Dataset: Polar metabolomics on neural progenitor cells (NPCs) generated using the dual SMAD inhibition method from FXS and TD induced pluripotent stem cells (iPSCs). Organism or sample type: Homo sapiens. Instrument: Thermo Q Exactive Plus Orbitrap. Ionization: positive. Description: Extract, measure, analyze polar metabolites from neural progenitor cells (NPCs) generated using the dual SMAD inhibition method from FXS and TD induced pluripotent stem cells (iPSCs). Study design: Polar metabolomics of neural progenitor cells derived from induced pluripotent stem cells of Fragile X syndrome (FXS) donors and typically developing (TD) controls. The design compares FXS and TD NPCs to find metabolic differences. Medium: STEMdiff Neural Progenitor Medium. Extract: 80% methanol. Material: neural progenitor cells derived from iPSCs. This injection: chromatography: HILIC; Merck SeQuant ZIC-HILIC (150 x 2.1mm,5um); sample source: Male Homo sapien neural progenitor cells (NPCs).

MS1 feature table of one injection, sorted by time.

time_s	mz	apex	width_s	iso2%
829	303.921	5.5e4	96	-
829	137.107	4.4e4	12	-
829	275.175	3.3e4	14	-
829	228.196	3.3e4	12	-
831	215.154	7.5e4	16	-
831	301.932	4.0e4	12	-
832	168.946	3.9e4	27	-
834	222.149	3.3e4	40	-
834	227.127	3.3e4	16	-
835	184.133	4.8e4	14	-
835	227.164	4.0e4	20	-
835	284.294	3.7e4	13	-
835	173.128	3.5e4	12	-
835	221.074	3.1e4	9	-
837	208.170	4.1e4	10	-
837	108.081	3.0e4	7	-
838	157.086	4.0e4	35	-
838	171.142	3.6e4	9	-
838	153.066	3.6e4	17	-
838	123.051	3.4e4	26	-
838	78.956	3.4e4	29	-
839	204.007	4.7e4	96	-
841	175.131	4.0e4	14	-
842	142.052	7.4e4	134	-
844	117.074	5.2e4	72	-
844	325.143	4.5e4	19	-
844	151.075	3.9e4	22	-
844	181.086	3.4e4	13	-
844	183.138	3.2e4	9	-
844	160.133	3.1e4	9	-
845	130.123	4.4e4	37	-
847	259.963	4.6e4	20	-
847	436.342	3.9e4	42	-
847	123.117	3.8e4	32	-
847	182.092	3.7e4	7	-
848	137.096	3.9e4	36	-
850	220.925	2.0e5	197	-
850	175.113	7.4e4	20	-
850	165.077	4.5e4	56	-
850	133.086	3.7e4	29	-
850	226.180	3.6e4	26	-
850	115.051	3.6e4	9	-
850	190.126	3.4e4	23	-
850	212.085	3.3e4	12	-
850	448.290	3.3e4	13	-
851	377.926	4.3e4	25	-
851	218.139	4.2e4	40	-
851	297.242	3.9e4	23	-
851	135.067	3.9e4	40	-
851	176.093	3.7e4	49	-
851	123.092	3.0e4	12	-
852	193.095	3.2e4	13	-
854	255.195	4.5e4	22	-
854	257.967	3.9e4	26	-
855	227.164	4.1e4	19	-
855	199.097	3.9e4	13	-
857	127.076	5.5e4	99	-
857	198.112	4.9e4	35	-
857	186.008	4.7e4	9	-
857	187.097	4.5e4	71	-
857	160.181	4.3e4	56	-
858	195.974	5.1e4	38	-
858	139.050	4.4e4	110	-
858	150.066	3.9e4	7	-
858	82.066	3.7e4	12	-
858	115.076	3.6e4	23	-
860	315.272	5.2e4	87	-
860	164.107	4.6e4	23	-
860	178.098	4.6e4	43	-
860	127.123	4.4e4	27	-
860	141.077	4.2e4	12	-
860	150.103	4.0e4	40	-
860	151.112	3.9e4	63	-
860	398.232	3.8e4	29	-
860	183.149	3.4e4	10	-
860	340.884	3.3e4	16	-
860	179.107	3.1e4	14	-
861	171.138	4.5e4	36	-
864	227.127	3.9e4	43	-
864	133.086	3.1e4	16	-
865	85.040	4.0e4	10	-
865	78.956	4.0e4	48	-
865	115.051	3.6e4	12	-
865	229.236	2.8e4	13	-
867	257.968	4.4e4	19	-
867	302.966	4.0e4	88	-
867	157.170	3.9e4	26	-
867	173.129	3.7e4	14	-
867	123.007	3.3e4	12	-
868	215.154	1.2e5	12	-
868	137.107	4.2e4	19	-
868	115.076	3.8e4	12	-
868	300.984	3.6e4	22	-
870	104.107	2.9e5	16	-
870	196.126	4.7e4	74	-
870	373.322	3.5e4	12	-
870	199.133	3.3e4	12	-
871	239.106	3.2e4	16	-
873	171.142	3.8e4	17	-
874	181.086	3.7e4	13	-
874	194.126	3.7e4	39	-
875	123.051	3.3e4	27	-
877	159.100	3.9e4	30	-
878	74.095	5.2e4	68	-
878	193.108	5.0e4	112	-
878	171.157	3.7e4	32	-
878	147.055	3.5e4	16	-
878	170.081	3.1e4	12	-
880	124.004	4.5e4	40	-
880	101.035	4.5e4	131	-
880	190.126	4.3e4	26	-
880	163.033	3.8e4	97	-
881	251.070	3.8e4	20	-
881	175.113	3.8e4	10	-
881	208.170	3.7e4	39	-
881	311.164	3.5e4	12	-
883	124.053	5.8e4	104	-
883	226.180	4.6e4	92	-
883	236.149	4.3e4	16	-
883	97.085	4.0e4	38	-
883	255.195	3.6e4	13	-
883	133.086	3.5e4	25	-
883	115.050	3.3e4	12	-
883	137.096	3.2e4	7	-
884	244.902	4.4e4	112	-
884	83.050	4.0e4	12	-
886	237.112	3.6e4	22	-
887	199.133	4.4e4	23	-
887	219.989	4.4e4	27	-
887	186.008	4.2e4	35	-
887	183.149	4.2e4	22	-
887	162.929	3.8e4	17	-
887	325.143	3.6e4	53	-
888	192.102	3.6e4	7	-
888	137.025	2.8e4	13	-
890	227.164	4.2e4	20	-
891	139.112	3.6e4	19	-
891	174.076	3.2e4	17	-
893	236.164	5.4e4	104	-
893	136.112	4.6e4	56	-
893	150.066	4.4e4	52	-
893	147.055	3.7e4	10	-
893	259.963	3.3e4	33	-
894	115.054	4.5e4	66	-
894	140.071	4.0e4	71	-
894	202.144	3.9e4	62	-
894	225.148	3.7e4	14	-
894	258.170	3.7e4	26	-
894	201.112	3.6e4	19	-
896	199.097	4.3e4	23	-
896	180.044	3.7e4	14	-
897	223.180	3.3e4	13	-
900	417.377	4.2e4	55	-
900	238.167	3.9e4	12	-
902	88.096	4.1e4	13	-
902	256.263	3.4e4	19	-
902	127.112	3.0e4	12	-
903	155.982	4.6e4	22	-
903	302.196	4.2e4	14	-
903	171.142	4.0e4	26	-
903	196.118	3.7e4	19	-
903	206.190	3.3e4	14	-
904	213.148	5.1e4	107	-
904	303.921	3.8e4	7	-
904	151.075	3.6e4	22	-
906	137.096	4.3e4	25	-
906	255.159	4.2e4	20	-
906	129.070	3.6e4	10	-
907	111.081	4.1e4	20	-
907	83.050	3.8e4	23	-
907	251.070	3.1e4	16	-
909	165.077	4.6e4	55	-
910	389.345	4.6e4	134	-
910	163.033	3.7e4	12	-
910	255.195	3.7e4	23	-
910	436.342	3.4e4	19	-
910	300.891	3.4e4	10	-
912	132.077	2.7e5	4	-
912	239.106	2.0e5	9	-
912	120.102	6.1e4	45	-
912	448.290	4.2e4	55	-
912	222.149	3.5e4	16	-
912	194.126	3.0e4	19	-
913	268.212	6.7e4	9	-
913	198.124	5.3e4	20	-
913	226.904	3.3e4	20	-
914	181.086	3.8e4	25	-
914	193.143	3.4e4	30	-
916	137.107	5.7e4	59	-
916	157.170	5.4e4	64	-
916	183.149	4.7e4	29	-
916	191.093	4.4e4	104	-
916	115.076	4.2e4	38	-
916	297.242	4.2e4	22	-
916	123.051	4.0e4	35	-
916	253.216	3.1e4	12	-
917	196.126	3.8e4	23	-
917	198.950	2.9e4	13	-
919	185.154	5.2e4	104	-
919	255.232	4.7e4	42	-
919	99.067	4.4e4	115	-
919	212.085	4.3e4	53	-
919	208.170	4.3e4	46	-
919	123.117	4.0e4	56	-
919	398.232	3.9e4	17	-
919	147.055	3.8e4	16	-
919	97.085	3.8e4	12	-
920	184.133	4.1e4	40	-
920	204.123	3.7e4	29	-
922	311.945	6.7e4	170	-
922	195.974	4.8e4	87	-
922	111.081	3.9e4	36	-
922	199.097	3.7e4	25	-
923	280.984	1.0e5	180	-
923	213.148	4.8e4	53	-
923	236.149	4.6e4	53	-
923	238.180	4.4e4	48	-
923	190.050	4.1e4	50	-
923	117.074	3.9e4	29	-
925	199.108	5.1e4	25	-
925	257.153	4.1e4	35	-
925	303.921	4.0e4	14	-
925	91.095	3.5e4	13	-
926	197.117	4.5e4	95	-
926	127.123	4.2e4	10	-
926	178.097	3.9e4	22	-
927	123.092	4.0e4	45	-
929	274.994	6.8e4	134	-
929	325.143	4.6e4	14	-
929	155.982	4.5e4	33	-
929	151.112	4.3e4	30	-
929	173.128	4.0e4	10	-
929	163.033	4.0e4	9	-
929	258.170	3.9e4	33	-
929	448.290	3.7e4	16	-
929	274.944	3.5e4	25	-
930	130.123	5.0e4	88	-
930	165.071	4.9e4	40	-
930	275.175	4.4e4	22	-
932	181.031	9.3e4	151	-
932	190.126	4.0e4	56	-
932	259.963	3.8e4	9	-
932	183.138	3.5e4	35	-
933	199.133	4.3e4	14	-
933	186.008	4.2e4	59	-
935	197.008	6.8e4	164	-
935	454.869	5.5e4	172	-
935	378.900	5.4e4	104	-
935	176.143	4.5e4	20	-
936	125.096	5.0e4	91	-
936	171.138	4.5e4	22	-
936	137.096	4.0e4	20	-
936	219.989	4.0e4	27	-
936	408.273	3.9e4	20	-
936	83.050	3.3e4	7	-
938	212.106	4.7e4	36	-
938	192.102	4.1e4	12	-
938	108.081	3.9e4	36	-
938	255.195	3.6e4	23	-
940	246.170	4.5e4	117	-
940	197.117	4.1e4	12	-
940	346.982	3.9e4	17	-
940	302.966	3.8e4	37	-
940	237.112	3.2e4	12	-
942	256.983	7.0e4	146	-
942	268.212	4.9e4	17	-
942	313.934	3.6e4	17	-
943	250.201	5.2e4	43	-
943	93.070	4.6e4	25	-
943	97.085	4.4e4	23	-
945	233.968	6.5e4	117	-
945	150.066	4.1e4	14	-
946	125.096	4.1e4	14	-
948	285.200	4.5e4	61	-
948	142.142	4.4e4	65	-
948	191.093	3.6e4	17	-
949	269.247	5.8e4	143	-
953	257.967	5.5e4	85	-
953	123.117	4.4e4	29	-
953	274.944	4.4e4	7	-
953	127.123	4.3e4	17	-
953	232.169	4.2e4	13	-
953	173.128	4.0e4	7	-
955	193.095	4.4e4	79	-
955	140.071	4.3e4	29	-
955	225.185	3.8e4	12	-
955	257.153	3.5e4	10	-
956	133.076	2.9e4	12	-
958	165.077	3.9e4	17	-
959	124.004	5.0e4	12	-
959	163.033	4.6e4	36	-
959	78.956	4.4e4	39	-
959	110.097	3.8e4	14	-
961	117.074	3.4e4	16	-
962	197.128	4.4e4	169	-
962	171.142	4.1e4	10	-
962	115.050	3.7e4	7	-
964	192.102	4.4e4	20	-
964	448.290	4.2e4	22	-
964	198.950	3.8e4	10	-
964	178.086	3.7e4	10	-
964	91.095	3.5e4	9	-
964	176.092	3.5e4	19	-
965	170.092	5.0e4	12	-
965	122.970	3.3e4	12	-
966	201.112	4.0e4	23	-
966	195.102	3.0e4	7	-
968	208.170	4.9e4	16	-
968	196.126	4.1e4	9	-
969	132.077	9.7e4	6	-
969	99.067	4.3e4	19	-
969	151.075	3.6e4	19	-
971	181.097	5.2e4	30	-
971	120.102	4.1e4	17	-
971	123.051	3.7e4	32	-
972	111.081	4.2e4	14	-
972	196.091	3.7e4	26	-
974	150.103	4.5e4	10	-
974	142.061	4.2e4	68	-
974	216.159	3.1e4	13	-
976	201.160	4.1e4	19	-
976	127.112	3.9e4	10	-
976	237.112	3.5e4	14	-
978	127.123	3.9e4	14	-
978	238.180	3.5e4	20	-
979	83.050	4.4e4	35	-
979	183.149	4.1e4	13	-
981	452.881	6.6e4	117	-
981	101.035	4.0e4	23	-
984	84.064	3.5e4	13	-
